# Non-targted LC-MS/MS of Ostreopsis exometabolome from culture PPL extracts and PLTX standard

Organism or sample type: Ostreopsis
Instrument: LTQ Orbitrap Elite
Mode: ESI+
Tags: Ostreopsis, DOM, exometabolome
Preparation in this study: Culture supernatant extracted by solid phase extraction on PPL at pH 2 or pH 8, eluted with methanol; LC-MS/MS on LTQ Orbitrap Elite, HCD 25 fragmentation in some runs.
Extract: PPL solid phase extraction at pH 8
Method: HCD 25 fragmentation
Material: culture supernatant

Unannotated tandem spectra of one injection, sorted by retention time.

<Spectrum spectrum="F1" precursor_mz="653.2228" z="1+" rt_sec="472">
<mz>357.2021 505.2259 506.2310 521.2186 522.2287 531.2025 532.2117 535.1973 548.2090 549.2139 566.2150 591.2228 593.2012 609.2348 625.2359 651.3932 653.2265</mz>
<abundance>130 37 321 32 66 102 67 57 29 76 411 45 153 116 22 518 1000</abundance>
</Spectrum>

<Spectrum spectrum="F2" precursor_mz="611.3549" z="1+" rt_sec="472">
<mz>351.1463 369.1573 609.3148</mz>
<abundance>53 109 1000</abundance>
</Spectrum>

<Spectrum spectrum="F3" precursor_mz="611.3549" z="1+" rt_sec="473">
<mz>317.1721 318.1752 509.2727 537.2686 551.3183 552.3221 555.2793 563.3182 591.3120 592.3134 593.3500 609.3188</mz>
<abundance>204 62 123 144 1000 123 72 150 191 47 46 376</abundance>
</Spectrum>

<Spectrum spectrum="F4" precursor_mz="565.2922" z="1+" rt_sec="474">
<mz>563.3171 563.3840 565.2944</mz>
<abundance>101 381 1000</abundance>
</Spectrum>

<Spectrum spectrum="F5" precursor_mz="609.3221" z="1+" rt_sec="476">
<mz>84.9599 283.2279 541.4764 607.3479 609.3210</mz>
<abundance>7 5 11 90 1000</abundance>
</Spectrum>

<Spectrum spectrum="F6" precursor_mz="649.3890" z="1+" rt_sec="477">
<mz>505.3339 577.3551 578.3589 615.4092 631.4053</mz>
<abundance>73 1000 150 91 84</abundance>
</Spectrum>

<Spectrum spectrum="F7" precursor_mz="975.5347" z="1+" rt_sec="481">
<mz>369.1574 387.1681 627.3192 645.3296 646.3331 663.3401 664.3434 665.3455</mz>
<abundance>171 119 56 274 89 1000 358 64</abundance>
</Spectrum>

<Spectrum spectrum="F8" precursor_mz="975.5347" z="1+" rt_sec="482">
<mz>627.3200 645.3312 663.3411 664.3444 665.3470 973.6281</mz>
<abundance>46 108 1000 344 49 42</abundance>
</Spectrum>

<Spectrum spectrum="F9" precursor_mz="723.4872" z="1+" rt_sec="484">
<mz>603.4041 661.4467 662.4505 665.4418 679.4615 723.4825</mz>
<abundance>6 39 9 7 5 1000</abundance>
</Spectrum>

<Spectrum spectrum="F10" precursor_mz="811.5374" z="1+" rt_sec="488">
<mz>809.5225 811.5374</mz>
<abundance>14 1000</abundance>
</Spectrum>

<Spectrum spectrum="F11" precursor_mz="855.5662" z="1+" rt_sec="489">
<mz>81.0696 89.0594 93.0694 95.0490 107.0851 131.0710 133.0855 145.1005 147.1161 149.0960 167.1061 171.1167 206.0655 220.0816 223.1504 233.1529 426.9902 855.5644</mz>
<abundance>9 17 12 10 10 9 19 8 7 13 12 7 10 13 7 10 16 1000</abundance>
</Spectrum>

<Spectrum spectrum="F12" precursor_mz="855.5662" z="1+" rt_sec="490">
<mz>853.5504 855.5640</mz>
<abundance>9 1000</abundance>
</Spectrum>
